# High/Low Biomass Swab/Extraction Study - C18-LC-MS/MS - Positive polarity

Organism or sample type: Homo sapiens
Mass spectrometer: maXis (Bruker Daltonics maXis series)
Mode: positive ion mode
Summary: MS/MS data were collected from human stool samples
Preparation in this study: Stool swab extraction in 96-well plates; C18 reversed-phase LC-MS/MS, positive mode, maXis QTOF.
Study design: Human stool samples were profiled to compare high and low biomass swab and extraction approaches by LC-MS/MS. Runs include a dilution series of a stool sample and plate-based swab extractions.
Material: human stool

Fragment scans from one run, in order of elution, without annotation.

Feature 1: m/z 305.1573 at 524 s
Large (over 20%): 113.0616; 303.1502; 305.1580
Medium (5 to 20%): 184.9143; 213.1038; 216.8819; 244.1552; 245.1690; 265.1767; 303.1099

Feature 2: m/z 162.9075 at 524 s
Large (over 20%): 109.0806; 135.0009; 162.9082
Medium (5 to 20%): 96.0827

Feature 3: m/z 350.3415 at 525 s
Large (over 20%): 350.3405
Medium (5 to 20%): 117.0667; 157.1771; 163.1477; 185.1604; 238.0766; 252.1255; 268.2614; 269.1674; 315.1906

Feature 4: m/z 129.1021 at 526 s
Large (over 20%): 107.0757; 129.1040

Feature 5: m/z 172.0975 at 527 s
Large (over 20%): 87.0425; 95.0816; 114.0638; 144.0125; 170.0867

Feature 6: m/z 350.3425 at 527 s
Large (over 20%): 95.0874; 98.1084; 141.0998; 163.1096; 189.1642; 236.0959; 296.1650; 322.1611; 348.1591; 350.3429

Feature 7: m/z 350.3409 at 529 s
Large (over 20%): 350.3418
Medium (5 to 20%): 111.0811; 111.1167; 124.1203; 139.0480; 200.1394; 227.1940; 265.1769; 291.0110; 334.3031

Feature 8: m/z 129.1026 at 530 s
Large (over 20%): 100.0876; 129.1017

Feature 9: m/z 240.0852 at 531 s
Large (over 20%): 87.0411; 95.0836; 125.1035; 138.1025; 163.0792; 172.0957; 180.0586; 217.0548; 221.1217; 240.0859

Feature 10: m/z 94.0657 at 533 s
Large (over 20%): 94.0647

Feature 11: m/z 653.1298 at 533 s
Large (over 20%): 108.0838; 117.0908; 175.1320; 215.1526; 224.1713; 233.2148; 291.2110; 316.2256; 337.1045; 621.4128

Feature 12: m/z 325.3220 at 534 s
Large (over 20%): 123.0570; 135.1163; 158.9631; 173.1444; 222.8722; 265.1345; 282.1423; 284.8170; 304.3433; 325.3216

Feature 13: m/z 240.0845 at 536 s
Large (over 20%): 87.0522; 158.0816; 172.0969; 173.0974; 177.9810; 185.1010; 197.0601; 199.0915; 223.1247; 240.0841

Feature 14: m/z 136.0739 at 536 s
Large (over 20%): 97.0870; 109.0765; 136.0745
Medium (5 to 20%): 83.9236; 94.0685; 95.0681; 121.9524

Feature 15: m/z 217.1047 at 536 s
Large (over 20%): 217.1042
Medium (5 to 20%): 80.9470; 86.0682; 87.0485; 158.0826; 173.1026; 174.0928; 200.1196; 202.0961; 204.0453

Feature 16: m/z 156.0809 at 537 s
Large (over 20%): 109.0703; 114.0256; 114.0919; 115.0917; 116.0022; 138.0955; 152.9462; 156.0800
Medium (5 to 20%): 136.8646

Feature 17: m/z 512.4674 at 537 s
Large (over 20%): 512.4684
Medium (5 to 20%): 124.1134; 125.1146; 156.1395; 163.0005; 254.0931; 332.7672; 336.9401; 337.1591; 442.2971

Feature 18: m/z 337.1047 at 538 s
Large (over 20%): 337.1069
Medium (5 to 20%): 167.0563
Small (up to 5%): 165.8712; 197.0824; 275.7769; 281.1616; 294.1464; 317.9818; 319.2984; 324.0123

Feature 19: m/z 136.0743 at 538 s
Large (over 20%): 117.9590; 136.0744
Medium (5 to 20%): 100.0219

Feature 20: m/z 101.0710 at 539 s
Large (over 20%): 101.0709
Medium (5 to 20%): 83.0625; 93.0588

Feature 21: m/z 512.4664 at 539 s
Large (over 20%): 124.1122; 128.1057; 174.9386; 233.0778; 268.1149; 282.1359; 434.4070; 439.3355; 455.3436; 512.4656

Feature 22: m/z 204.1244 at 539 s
Large (over 20%): 130.0843; 144.1103; 148.0971; 162.0981; 162.9075; 164.0963; 180.9802; 188.1020; 188.1238; 204.1205

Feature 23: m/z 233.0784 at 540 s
Large (over 20%): 87.0448; 130.0889; 147.0802; 172.0951; 174.1033; 177.1041; 190.9018; 191.1248; 206.1123; 233.0796

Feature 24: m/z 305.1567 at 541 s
Large (over 20%): 305.1561
Medium (5 to 20%): 80.9453; 90.9761; 129.1043; 136.0794; 236.9213; 264.1642; 265.1409; 269.1672; 277.0195

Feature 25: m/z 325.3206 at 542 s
Large (over 20%): 90.9780; 111.0768; 142.0507; 158.9668; 212.0833; 256.1028; 291.7063; 303.2966; 323.2645; 325.3200

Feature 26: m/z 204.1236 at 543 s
Large (over 20%): 87.0430; 90.9743; 102.0644; 130.0905; 149.0714; 162.9142; 164.0938; 176.0869; 188.1047; 189.1369

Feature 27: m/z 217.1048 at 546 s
Large (over 20%): 158.0782; 217.1046
Medium (5 to 20%): 80.9477; 90.9742; 130.9952; 131.8933; 132.9618; 177.1149; 189.1067; 200.1138

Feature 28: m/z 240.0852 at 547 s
Large (over 20%): 158.0811; 172.0964; 212.0961; 240.0837
Medium (5 to 20%): 87.0467; 144.9254; 186.2253; 195.1253; 213.1127; 214.1094

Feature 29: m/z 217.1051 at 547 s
Large (over 20%): 158.0828; 160.9106; 161.0166; 196.1013; 217.1048
Medium (5 to 20%): 80.9481; 90.9782; 107.9684; 176.1145; 188.1594

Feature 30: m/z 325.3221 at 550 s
Large (over 20%): 90.9789; 97.1047; 140.0415; 158.9663; 174.0772; 180.1868; 304.1008; 307.1978; 323.1398; 325.3208

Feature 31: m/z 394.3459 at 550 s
Large (over 20%): 394.3476
Medium (5 to 20%): 82.9466; 90.9784; 187.1217; 208.0637; 254.0995; 255.1051; 322.2494; 323.2578; 392.3682

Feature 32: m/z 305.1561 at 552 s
Large (over 20%): 305.1602
Medium (5 to 20%): 82.9466; 107.9684; 202.9931; 210.9963; 244.1336; 262.1391; 263.1476; 263.1895; 303.1482

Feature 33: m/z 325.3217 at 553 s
Large (over 20%): 139.1465; 142.0651; 158.9657; 186.1087; 203.1291; 241.2253; 285.1496; 286.2855; 323.3078; 325.3203

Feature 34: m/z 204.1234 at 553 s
Large (over 20%): 101.0617; 133.9726; 144.1008; 145.0786; 162.9092; 163.1250; 176.0976; 186.0943; 187.1217; 204.1204

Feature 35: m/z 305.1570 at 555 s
Large (over 20%): 305.1566
Medium (5 to 20%): 80.9471; 83.1043; 168.0757; 220.1061; 242.8525; 245.0200; 285.2102; 289.1353; 303.1692

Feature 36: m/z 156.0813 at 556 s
Large (over 20%): 114.0682; 156.0812
Medium (5 to 20%): 85.9447; 121.0453; 138.0652

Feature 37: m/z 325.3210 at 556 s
Large (over 20%): 90.9785; 158.9688; 159.9739; 172.0972; 190.1584; 215.8878; 263.1317; 279.0888; 293.1791; 325.3207

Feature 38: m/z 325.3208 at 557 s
Large (over 20%): 90.9783; 107.9727; 142.0179; 158.9633; 181.0661; 223.2112; 226.8259; 239.1273; 284.3045; 325.3227

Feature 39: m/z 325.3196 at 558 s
Large (over 20%): 94.0647; 97.0988; 119.9431; 147.0249; 213.1911; 258.1787; 267.2661; 291.2112; 323.2935; 325.3218

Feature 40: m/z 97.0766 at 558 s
Large (over 20%): 97.0753
Small (up to 5%): 81.3016

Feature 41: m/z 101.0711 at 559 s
Large (over 20%): 101.0711

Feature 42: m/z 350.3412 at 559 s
Large (over 20%): 90.9800; 159.0145; 181.1513; 210.0960; 216.9140; 306.3062; 350.3379
Medium (5 to 20%): 137.1298; 181.0925; 182.1938

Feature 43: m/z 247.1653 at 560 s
Large (over 20%): 124.0879; 125.0907; 178.0685; 186.1115; 190.0950; 205.0945; 247.1661
Medium (5 to 20%): 80.9505; 150.0901; 173.0921

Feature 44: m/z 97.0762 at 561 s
Large (over 20%): 96.0807; 97.0763; 97.3222

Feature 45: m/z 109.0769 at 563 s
Large (over 20%): 108.0838; 109.0770

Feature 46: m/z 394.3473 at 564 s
Large (over 20%): 322.2493; 392.3647; 394.3469
Medium (5 to 20%): 99.1134; 133.0010; 177.0514; 184.8929; 187.1082; 329.2515; 351.3870

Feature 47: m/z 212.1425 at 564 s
Large (over 20%): 105.0304; 119.0890; 130.0891; 172.0737; 193.0784; 195.0476; 196.0011; 196.0902; 212.1401
Medium (5 to 20%): 165.1986

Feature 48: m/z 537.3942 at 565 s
Large (over 20%): 535.3279; 537.3958
Medium (5 to 20%): 178.0156; 282.2815; 283.2801; 295.1909; 298.1668; 337.2761; 420.2980; 494.3403

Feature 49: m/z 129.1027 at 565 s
Large (over 20%): 87.0931; 129.1044

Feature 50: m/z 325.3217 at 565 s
Large (over 20%): 90.9884; 143.1074; 150.0440; 158.9590; 163.0945; 184.9848; 237.1573; 268.1151; 284.9079; 325.3210

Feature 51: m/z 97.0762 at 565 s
Large (over 20%): 87.8723; 97.0748

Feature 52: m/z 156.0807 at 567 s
Large (over 20%): 156.0813
Medium (5 to 20%): 115.9658; 137.1067

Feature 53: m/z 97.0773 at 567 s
Large (over 20%): 97.0768
Medium (5 to 20%): 96.0808; 96.4925

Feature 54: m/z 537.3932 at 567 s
Large (over 20%): 537.3950
Medium (5 to 20%): 96.9225; 223.0593; 226.9541; 284.8229; 365.1441; 479.2111; 489.8147; 529.3702; 535.3945

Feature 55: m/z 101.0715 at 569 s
Large (over 20%): 101.0722
Small (up to 5%): 76.7160

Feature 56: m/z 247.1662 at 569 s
Large (over 20%): 101.0565; 119.9517; 124.0877; 135.9983; 137.0809; 148.0801; 186.1085; 189.0876; 202.8655; 247.1622

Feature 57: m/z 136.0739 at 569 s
Large (over 20%): 94.0626; 119.0616; 136.0771
Medium (5 to 20%): 117.9589
Small (up to 5%): 124.0493

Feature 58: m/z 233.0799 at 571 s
Large (over 20%): 87.0410; 151.0956; 172.1013; 172.1233; 173.1014; 175.1176; 184.8957; 185.8892; 190.9003; 233.0795

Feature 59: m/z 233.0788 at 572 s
Large (over 20%): 87.0441; 165.0019; 172.0949; 173.1045; 174.1062; 186.8881; 190.9083; 191.1247; 233.0802
Medium (5 to 20%): 186.1143

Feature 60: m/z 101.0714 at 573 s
Large (over 20%): 101.0709
Medium (5 to 20%): 100.1145; 100.9468; 101.1033

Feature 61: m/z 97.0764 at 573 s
Large (over 20%): 97.0764
Small (up to 5%): 81.0473

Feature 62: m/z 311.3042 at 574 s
Large (over 20%): 107.9664; 142.9006; 149.0254; 174.9388; 226.9575; 254.1060; 254.8990; 276.1439; 309.2995; 311.3040

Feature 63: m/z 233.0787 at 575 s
Large (over 20%): 172.1001; 233.0822
Medium (5 to 20%): 87.0460; 110.0963; 173.0975; 188.0366; 189.1151; 190.1884; 190.9019; 191.9059

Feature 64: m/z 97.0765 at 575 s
Large (over 20%): 93.2968; 97.0757

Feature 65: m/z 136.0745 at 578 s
Large (over 20%): 97.0694; 109.0786; 136.0764
Medium (5 to 20%): 117.9569; 122.0796

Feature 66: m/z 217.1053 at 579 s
Large (over 20%): 217.1047
Medium (5 to 20%): 80.9491; 83.0390; 90.9763; 148.9478; 158.1235; 159.0950; 176.0713; 191.1549; 213.7606

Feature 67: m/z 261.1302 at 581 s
Large (over 20%): 261.1313
Medium (5 to 20%): 90.9771; 97.0812; 101.0586; 169.0254; 200.1225; 218.0929; 220.8735; 234.0993
Small (up to 5%): 227.1670

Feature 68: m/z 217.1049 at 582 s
Large (over 20%): 217.1035
Medium (5 to 20%): 82.9448; 135.1211; 158.0814; 164.1244; 177.1168; 187.8949; 199.1169; 200.2181; 204.7958

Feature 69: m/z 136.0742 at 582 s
Large (over 20%): 96.0847; 109.0765; 120.0604; 122.0250

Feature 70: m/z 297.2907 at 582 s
Large (over 20%): 81.0741; 90.9762; 184.8940; 195.1252; 240.0870; 240.0906; 240.1031; 243.0816; 254.0963; 297.2867

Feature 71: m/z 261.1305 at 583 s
Large (over 20%): 261.1296
Medium (5 to 20%): 130.9659; 185.1011; 195.9566; 203.1245; 225.1490
Small (up to 5%): 138.9028; 232.1203; 234.0873; 242.1898

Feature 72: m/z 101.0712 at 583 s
Large (over 20%): 101.0714
Medium (5 to 20%): 101.3267; 101.3607; 101.3807

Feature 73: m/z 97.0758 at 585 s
Large (over 20%): 97.0765
Small (up to 5%): 94.7310

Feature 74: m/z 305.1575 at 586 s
Large (over 20%): 305.1566
Medium (5 to 20%): 80.9488; 107.0490; 113.0575; 152.0942; 215.1259; 235.0951; 267.1685; 289.2723; 303.1481

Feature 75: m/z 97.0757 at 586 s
Large (over 20%): 97.0753

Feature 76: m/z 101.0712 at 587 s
Large (over 20%): 101.0711
Small (up to 5%): 76.3318; 85.5177

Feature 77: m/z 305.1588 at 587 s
Large (over 20%): 305.1573
Medium (5 to 20%): 83.0608; 91.0598; 107.9665; 166.1276; 188.1433; 206.1556; 273.1161; 287.3499; 303.1397

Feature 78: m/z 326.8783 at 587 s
Large (over 20%): 90.9807; 91.9804; 115.0940; 171.1414; 171.9904; 226.1138; 281.2554; 325.1393; 325.1914; 325.3199

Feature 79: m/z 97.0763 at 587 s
Large (over 20%): 97.0760

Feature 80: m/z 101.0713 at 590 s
Large (over 20%): 100.0975; 101.0714; 101.1085
Medium (5 to 20%): 100.0743; 101.1365

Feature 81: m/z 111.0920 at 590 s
Large (over 20%): 111.0916
Medium (5 to 20%): 94.0473

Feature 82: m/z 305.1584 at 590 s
Large (over 20%): 305.1579
Medium (5 to 20%): 133.9841; 178.9744; 184.8927; 243.8229; 247.0717; 249.1354; 274.0792; 278.1592; 303.1445

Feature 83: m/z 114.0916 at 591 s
Large (over 20%): 114.0915
Medium (5 to 20%): 97.0635

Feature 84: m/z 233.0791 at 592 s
Large (over 20%): 86.0940; 90.9762; 95.0293; 130.0936; 150.0221; 151.0833; 172.0981; 174.0824; 190.9041; 233.0788

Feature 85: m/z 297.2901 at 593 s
Large (over 20%): 129.1294; 138.0932; 145.1242; 171.0919; 182.0706; 184.8857; 238.1259; 252.1416; 295.1841; 297.2939

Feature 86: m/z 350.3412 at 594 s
Large (over 20%): 216.9203; 350.3423
Medium (5 to 20%): 82.9883; 143.1170; 225.2058; 226.9512; 314.1260; 322.3186; 333.3227; 348.1670

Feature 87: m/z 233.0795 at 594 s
Large (over 20%): 88.0458; 123.0948; 147.1094; 151.0907; 164.1017; 172.0955; 175.0992; 190.9021; 191.1342; 191.8978

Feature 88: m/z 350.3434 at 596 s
Large (over 20%): 216.9215; 321.3178; 350.3448
Medium (5 to 20%): 123.1169; 135.1212; 201.1309; 237.1576; 303.3067; 304.1116; 322.3437

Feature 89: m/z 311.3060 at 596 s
Large (over 20%): 158.9682; 162.0882; 174.9362; 203.1152; 218.1343; 226.9576; 242.9239; 268.2684; 283.1625; 311.3034

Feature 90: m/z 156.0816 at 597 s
Large (over 20%): 156.0821
Medium (5 to 20%): 87.0560; 90.9763; 97.0773; 109.9629; 113.1082; 137.0881
Small (up to 5%): 114.1064; 138.9872

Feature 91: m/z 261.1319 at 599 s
Large (over 20%): 261.1302
Medium (5 to 20%): 94.0627; 126.9672; 178.0023; 188.0802; 190.0979; 204.1220; 219.1394; 224.9460; 248.9346

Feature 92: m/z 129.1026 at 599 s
Large (over 20%): 85.0787; 88.9509; 118.9701; 129.1039

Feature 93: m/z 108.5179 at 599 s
Large (over 20%): 87.0003; 89.0109; 95.0099; 96.0048; 96.0827; 98.0134; 106.0168
Medium (5 to 20%): 106.0966; 106.9256

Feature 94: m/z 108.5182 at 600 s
Large (over 20%): 79.9412; 86.0091; 87.0054; 97.0086; 98.0136; 107.0181
Medium (5 to 20%): 96.0086; 98.8858; 99.0737; 100.0140

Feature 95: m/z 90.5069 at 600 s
Large (over 20%): 79.0004; 79.0165; 87.0044; 88.0038; 88.0224; 89.0021
Medium (5 to 20%): 77.9982; 78.0364; 79.9964; 83.9983

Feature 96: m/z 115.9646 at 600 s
Large (over 20%): 97.9646; 97.9942; 98.9612; 104.0099; 115.9644
Medium (5 to 20%): 74.9360; 75.9240; 97.9517; 100.1154; 113.9725
